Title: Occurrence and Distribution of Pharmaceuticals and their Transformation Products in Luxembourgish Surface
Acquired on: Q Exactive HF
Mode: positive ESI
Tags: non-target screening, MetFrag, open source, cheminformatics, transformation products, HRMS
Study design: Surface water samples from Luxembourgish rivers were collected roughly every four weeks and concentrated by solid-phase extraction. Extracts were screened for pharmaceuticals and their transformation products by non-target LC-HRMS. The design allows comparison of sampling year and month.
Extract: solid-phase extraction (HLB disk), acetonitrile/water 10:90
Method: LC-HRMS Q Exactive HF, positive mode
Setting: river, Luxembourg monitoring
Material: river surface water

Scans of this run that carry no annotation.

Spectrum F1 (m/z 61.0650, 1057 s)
[61.0109 132];
[61.0399 104];
[61.0650 1000]

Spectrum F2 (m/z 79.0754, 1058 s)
[61.0108 348];
[62.0187 84];
[62.9901 36];
[63.9979 1000]

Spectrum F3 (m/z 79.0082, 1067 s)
[61.0109 344];
[62.0187 81];
[62.9901 38];
[63.9979 1000]

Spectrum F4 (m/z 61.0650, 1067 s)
[61.0109 134];
[61.0399 109];
[61.0650 1000]

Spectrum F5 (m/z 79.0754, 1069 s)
[61.0109 341];
[62.0187 86];
[62.9901 37];
[63.9979 1000]

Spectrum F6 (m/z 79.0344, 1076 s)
[61.0108 355];
[62.0187 84];
[62.9901 35];
[63.9979 1000]

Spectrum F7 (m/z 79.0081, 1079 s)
[61.0108 337];
[62.0187 83];
[62.9901 37];
[63.9979 1000]

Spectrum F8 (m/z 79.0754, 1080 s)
[61.0108 353];
[62.0187 83];
[62.9901 36];
[63.9979 1000]

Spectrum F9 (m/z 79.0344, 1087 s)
[61.0108 349];
[62.0186 85];
[62.9901 34];
[63.9979 1000]

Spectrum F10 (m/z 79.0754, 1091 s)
[61.0109 337];
[62.0187 82];
[62.9901 34];
[63.9979 1000]

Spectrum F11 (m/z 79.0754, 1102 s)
[61.0108 342];
[62.0187 82];
[62.9901 36];
[63.9979 1000]

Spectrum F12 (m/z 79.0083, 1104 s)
[61.0109 344];
[62.0187 81];
[62.9901 39];
[63.9979 1000]

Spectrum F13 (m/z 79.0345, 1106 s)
[61.0109 353];
[62.0187 83];
[62.9901 36];
[63.9979 1000]

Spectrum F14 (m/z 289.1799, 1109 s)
[81.0701 35];
[95.0858 51];
[109.1014 52];
[121.1014 50];
[145.1013 41];
[147.1172 39];
[159.1173 34];
[173.0967 55];
[201.0912 46];
[201.1645 43];
[229.1592 49];
[229.1958 37];
[243.1747 822];
[243.2106 39];
[271.1696 1000];
[271.2047 74];
[275.0704 57];
[289.1785 735]

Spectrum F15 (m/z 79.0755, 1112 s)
[61.0109 346];
[62.0187 83];
[62.9901 37];
[63.9979 1000]

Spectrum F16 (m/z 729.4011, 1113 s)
[59.0494 36];
[103.0753 8];
[117.0547 16];
[131.0705 32];
[387.1217 177];
[657.3808 725];
[729.4021 1000]

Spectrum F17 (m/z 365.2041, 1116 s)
[59.0494 47];
[69.0701 23];
[81.0700 33];
[95.0858 24];
[99.0054 22];
[109.1014 29];
[121.1015 31];
[135.1170 27];
[147.1168 22];
[159.1169 27];
[267.1721 346];
[285.1833 23];
[319.1341 210];
[319.2076 28];
[333.2052 23];
[347.1291 1000];
[347.2030 41];
[365.2090 132]

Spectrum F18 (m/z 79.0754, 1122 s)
[61.0109 339];
[62.0187 84];
[62.9901 35];
[63.9979 1000]

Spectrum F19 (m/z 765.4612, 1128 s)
[621.4195 207];
[693.4407 1000];
[765.4614 876]

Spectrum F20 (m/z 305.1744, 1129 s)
[55.0182 84];
[69.0337 210];
[107.0857 52];
[133.1015 46];
[143.0858 106];
[149.1328 50];
[157.1015 410];
[171.1171 96];
[185.1328 170];
[199.1120 302];
[213.1277 405];
[227.1068 287];
[241.1224 263];
[259.2064 46];
[273.1481 47];
[273.1839 49];
[287.2008 46];
[305.1729 1000]

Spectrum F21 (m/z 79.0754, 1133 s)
[61.0109 342];
[62.0187 83];
[62.9901 36];
[63.9979 1000]

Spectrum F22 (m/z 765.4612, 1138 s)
[621.4199 182];
[693.4407 1000];
[765.4572 918]

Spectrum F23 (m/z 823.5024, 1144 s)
[679.4616 200];
[751.4830 1000];
[823.5035 891]

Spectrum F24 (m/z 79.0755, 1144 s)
[61.0109 340];
[62.0187 85];
[62.9901 38];
[63.9979 1000]

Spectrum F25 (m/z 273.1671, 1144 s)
[105.0701 30];
[109.1014 19];
[143.0857 25];
[145.1013 19];
[157.1015 56];
[171.1171 34];
[175.1121 41];
[185.1327 42];
[199.1119 21];
[199.1487 19];
[213.1275 56];
[213.1643 27];
[227.1796 101];
[241.1225 23];
[255.1389 20];
[255.1745 775];
[255.2106 26];
[273.1676 1000]

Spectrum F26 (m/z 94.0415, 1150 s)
[53.0389 18];
[65.0387 26];
[66.0466 183];
[90.8637 9];
[94.0415 1000]

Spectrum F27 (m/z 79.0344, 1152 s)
[61.0108 347];
[62.0187 85];
[62.9901 37];
[63.9979 1000]

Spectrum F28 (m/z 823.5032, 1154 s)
[403.2307 16];
[501.3058 11];
[679.4615 185];
[751.4830 1000];
[791.5142 15];
[823.5003 983]

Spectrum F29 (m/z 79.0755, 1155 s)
[61.0109 347];
[62.0187 82];
[62.9901 35];
[63.9979 1000]

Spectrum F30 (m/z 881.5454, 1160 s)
[737.5035 184];
[809.5249 1000];
[881.5460 984]

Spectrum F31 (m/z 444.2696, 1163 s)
[59.0495 18];
[73.9137 13];
[83.0858 15];
[95.0860 16];
[109.1015 20];
[142.9388 16];
[199.0732 13];
[260.9048 12];
[270.1945 18];
[311.2950 87];
[372.2468 13];
[373.6636 13];
[393.1007 14];
[408.2594 662];
[408.7610 186];
[426.2696 15];
[426.3043 13];
[444.2707 1000]

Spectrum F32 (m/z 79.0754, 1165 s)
[61.0109 333];
[62.0187 81];
[62.9901 34];
[63.9979 1000]

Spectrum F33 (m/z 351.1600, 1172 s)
[71.0495 199];
[81.0702 425];
[83.0858 290];
[95.0858 405];
[107.0858 332];
[109.1016 433];
[121.1016 262];
[123.1173 258];
[135.1171 237];
[143.0319 260];
[147.1173 292];
[161.1331 209];
[173.1329 202];
[319.1703 283];
[319.1890 245];
[319.2251 197];
[333.1864 477];
[351.1598 1000]

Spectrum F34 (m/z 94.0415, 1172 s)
[53.0389 15];
[65.0389 23];
[66.0467 203];
[92.0576 10];
[94.0416 1000]

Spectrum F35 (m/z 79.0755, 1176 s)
[61.0109 341];
[62.0187 83];
[62.9901 39];
[63.9979 1000]

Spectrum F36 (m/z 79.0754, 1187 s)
[61.0109 351];
[62.0187 87];
[62.9901 37];
[63.9979 1000]

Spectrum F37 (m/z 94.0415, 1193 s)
[50.9473 12];
[53.0389 21];
[66.0466 181];
[94.0416 1000]

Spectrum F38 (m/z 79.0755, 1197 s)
[61.0109 341];
[62.0187 84];
[62.9901 37];
[63.9979 1000]

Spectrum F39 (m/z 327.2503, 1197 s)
[81.0702 6];
[83.0856 6];
[95.0857 11];
[109.1012 10];
[119.0861 9];
[149.1329 6];
[157.1019 8];
[161.1324 7];
[187.1486 7];
[213.1644 6];
[255.1567 13];
[259.1650 7];
[267.2113 8];
[295.1679 14];
[309.1843 12];
[309.2212 11];
[313.1802 10];
[327.2507 1000]

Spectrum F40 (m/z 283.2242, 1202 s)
[57.0703 21];
[69.0700 17];
[81.0702 27];
[83.0858 19];
[95.0858 43];
[105.0703 22];
[107.0860 18];
[109.1015 35];
[121.1013 19];
[209.1332 19];
[213.1636 18];
[223.0754 27];
[223.1480 23];
[237.1646 32];
[251.1814 28];
[265.1601 19];
[265.1954 32];
[283.2248 1000]

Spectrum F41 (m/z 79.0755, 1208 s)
[61.0109 347];
[62.0187 87];
[62.9901 35];
[63.9979 1000]

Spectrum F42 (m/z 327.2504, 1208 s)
[57.0701 5];
[89.0599 6];
[95.0855 6];
[109.1014 7];
[199.1484 6];
[255.1569 8];
[259.1646 10];
[283.2036 9];
[309.1855 6];
[327.2506 1000]

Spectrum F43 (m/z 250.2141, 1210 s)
[58.0654 82];
[60.0691 36];
[73.0668 33];
[73.9954 34];
[105.0702 95];
[106.0736 61];
[190.1678 59];
[195.1592 39];
[205.2271 40];
[232.0761 63];
[232.1780 121];
[240.8188 37];
[250.2144 1000]

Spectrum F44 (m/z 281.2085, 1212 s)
[57.0339 61];
[57.0701 74];
[67.0544 80];
[69.0701 69];
[70.0678 59];
[81.0700 115];
[85.0648 65];
[95.0859 118];
[97.1011 82];
[105.8505 63];
[109.1014 96];
[123.1170 70];
[156.1888 60];
[202.0722 70];
[207.9202 188];
[235.1482 83];
[263.1425 91];
[281.2089 1000]

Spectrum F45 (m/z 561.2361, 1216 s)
[89.0598 5];
[127.0367 6];
[155.0678 7];
[171.0629 6];
[449.1104 9];
[524.8460 8];
[525.3513 270];
[525.8528 29];
[561.2367 1000]

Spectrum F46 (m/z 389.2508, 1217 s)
[57.0702 8];
[62.9820 6];
[301.1123 113];
[331.2096 8];
[357.2408 8];
[389.2522 1000]

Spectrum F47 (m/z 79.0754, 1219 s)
[61.0109 340];
[62.0187 83];
[62.9901 36];
[63.9979 1000]

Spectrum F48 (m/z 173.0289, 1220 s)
[111.0442 18];
[116.9664 49];
[130.9821 99];
[131.0858 43];
[141.0026 14];
[144.9978 103];
[145.1014 25];
[154.9821 12];
[155.0704 24];
[156.9977 59];
[159.0135 1000];
[173.0292 277]

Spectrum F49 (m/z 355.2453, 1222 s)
[62.9820 6];
[91.0575 9];
[107.0860 6];
[142.9388 9];
[323.1605 20];
[323.2000 8];
[337.2541 6];
[355.2461 1000]

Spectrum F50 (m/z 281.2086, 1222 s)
[57.0702 106];
[62.9820 56];
[69.0701 67];
[81.0700 118];
[95.0858 90];
[107.0858 53];
[109.1014 140];
[113.0599 88];
[122.9033 46];
[123.0812 50];
[123.1171 52];
[137.1323 51];
[151.1118 134];
[169.1224 55];
[207.1750 103];
[281.2092 1000]

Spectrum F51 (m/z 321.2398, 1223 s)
[57.0702 39];
[69.0701 48];
[81.0700 35];
[83.0857 60];
[95.0858 69];
[97.1016 50];
[109.1013 42];
[121.1012 33];
[123.0803 24];
[123.1170 44];
[135.1171 30];
[147.1170 28];
[149.1331 24];
[173.0111 23];
[279.1844 31];
[289.1491 30];
[303.2309 30];
[321.2409 1000]

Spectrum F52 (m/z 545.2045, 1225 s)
[155.0317 8];
[209.0367 5];
[323.1990 10];
[369.2037 31];
[433.0800 23];
[487.3616 6];
[509.2274 5];
[513.3568 5];
[527.3354 6];
[545.2056 1000]

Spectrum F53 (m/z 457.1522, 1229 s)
[345.0273 28];
[399.3089 18];
[439.3201 6];
[457.1529 1000]

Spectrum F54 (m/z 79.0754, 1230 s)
[61.0109 344];
[62.0187 83];
[62.9901 37];
[63.9979 1000]

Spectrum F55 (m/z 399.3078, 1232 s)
[296.2951 5];
[399.3086 1000]

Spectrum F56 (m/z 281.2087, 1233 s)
[57.0701 72];
[95.0859 123];
[99.9882 53];
[107.0860 86];
[109.1015 140];
[120.0031 56];
[137.1329 74];
[139.0733 62];
[151.1123 90];
[155.0861 59];
[207.1750 112];
[222.9273 81];
[247.9938 61];
[259.7577 70];
[281.2090 1000]

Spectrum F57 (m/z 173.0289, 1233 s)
[111.0443 18];
[116.9664 58];
[130.9821 97];
[131.0858 29];
[141.0029 15];
[144.9978 108];
[145.1014 23];
[154.9822 12];
[155.0706 26];
[156.9978 64];
[159.0135 1000];
[171.0137 10];
[173.0292 262]

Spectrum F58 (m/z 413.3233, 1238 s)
[189.0164 12];
[301.1412 25];
[355.2820 33];
[413.3239 1000]

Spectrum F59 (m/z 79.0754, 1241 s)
[61.0109 339];
[62.0187 84];
[62.9901 35];
[63.9979 1000]

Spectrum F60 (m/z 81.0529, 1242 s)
[53.0389 6];
[54.0423 8];
[61.0109 7];
[63.0067 106];
[64.0145 23];
[64.9859 10];
[65.9937 296];
[79.0544 19];
[81.0530 1000]

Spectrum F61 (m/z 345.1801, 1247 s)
[57.0701 11];
[64.0957 9];
[73.0233 10];
[83.1012 10];
[112.9799 9];
[153.0912 10];
[208.8386 13];
[208.8481 12];
[219.0921 9];
[254.9990 8];
[273.1674 167];
[295.1475 9];
[313.0849 72];
[313.1744 10];
[313.2134 10];
[320.9742 9];
[327.1576 9];
[345.1828 1000]

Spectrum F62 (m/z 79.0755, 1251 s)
[61.0109 337];
[62.0187 83];
[62.9901 34];
[63.9979 1000]

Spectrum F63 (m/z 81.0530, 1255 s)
[53.0389 8];
[54.0423 10];
[61.0109 6];
[63.0067 103];
[64.0145 27];
[64.9859 11];
[65.9937 315];
[79.0544 23];
[81.0530 1000]

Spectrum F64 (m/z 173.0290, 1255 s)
[111.0443 28];
[116.9663 59];
[130.9820 85];
[131.0859 24];
[141.0028 15];
[144.9978 107];
[145.1012 13];
[155.0701 25];
[156.9978 61];
[159.0134 1000];
[173.0291 293]

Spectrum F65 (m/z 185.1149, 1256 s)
[129.0184 61];
[129.0706 45];
[139.0425 87];
[143.0860 66];
[157.1015 86];
[185.1154 1000]

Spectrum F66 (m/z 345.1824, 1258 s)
[54.0059 7];
[62.9819 10];
[107.0854 7];
[108.1028 8];
[109.1010 11];
[123.1168 8];
[133.1016 8];
[185.7862 7];
[186.0477 7];
[204.9724 9];
[208.8100 9];
[208.8203 22];
[228.0236 7];
[273.1676 219];
[299.2011 10];
[310.8329 9];
[313.0849 30];
[345.1856 1000]

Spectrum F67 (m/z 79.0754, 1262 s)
[61.0109 336];
[62.0187 83];
[62.9901 35];
[63.9979 1000]

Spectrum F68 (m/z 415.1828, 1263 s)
[67.0958 12];
[89.0599 31];
[90.9768 12];
[98.0968 18];
[133.0863 19];
[156.9253 12];
[215.8441 13];
[295.9443 14];
[296.1180 11];
[347.1961 1000];
[357.1490 18];
[383.1272 42];
[398.1197 39]

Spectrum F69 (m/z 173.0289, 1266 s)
[111.0444 18];
[116.9664 65];
[130.9821 90];
[131.0859 19];
[141.0030 21];
[144.9977 103];
[145.1015 18];
[154.9823 19];
[155.0706 19];
[156.9978 64];
[159.0134 1000];
[171.0140 11];
[173.0291 281]

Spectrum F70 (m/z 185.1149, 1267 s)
[63.8990 41];
[78.0152 37];
[86.9576 43];
[121.9319 40];
[129.0186 39];
[129.0714 48];
[139.0422 77];
[157.1009 66];
[161.9133 40];
[185.1152 1000]

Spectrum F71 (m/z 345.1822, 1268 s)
[52.0731 10];
[62.9819 37];
[69.9565 12];
[76.0830 12];
[82.8888 11];
[152.8771 12];
[273.1675 302];
[313.0849 23];
[313.1758 14];
[331.9932 13];
[345.1873 1000]

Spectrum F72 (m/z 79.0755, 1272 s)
[61.0108 352];
[62.0187 86];
[62.9901 35];
[63.9979 1000]

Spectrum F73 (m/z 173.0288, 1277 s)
[111.0443 18];
[116.9663 41];
[130.9820 95];
[131.0856 15];
[141.0027 16];
[144.9977 106];
[155.0705 20];
[156.9978 46];
[159.0134 1000];
[173.0291 275]

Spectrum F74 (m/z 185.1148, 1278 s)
[57.0192 35];
[78.1125 39];
[86.9390 40];
[110.0751 49];
[139.0425 77];
[143.0862 41];
[157.1013 86];
[185.1152 1000]
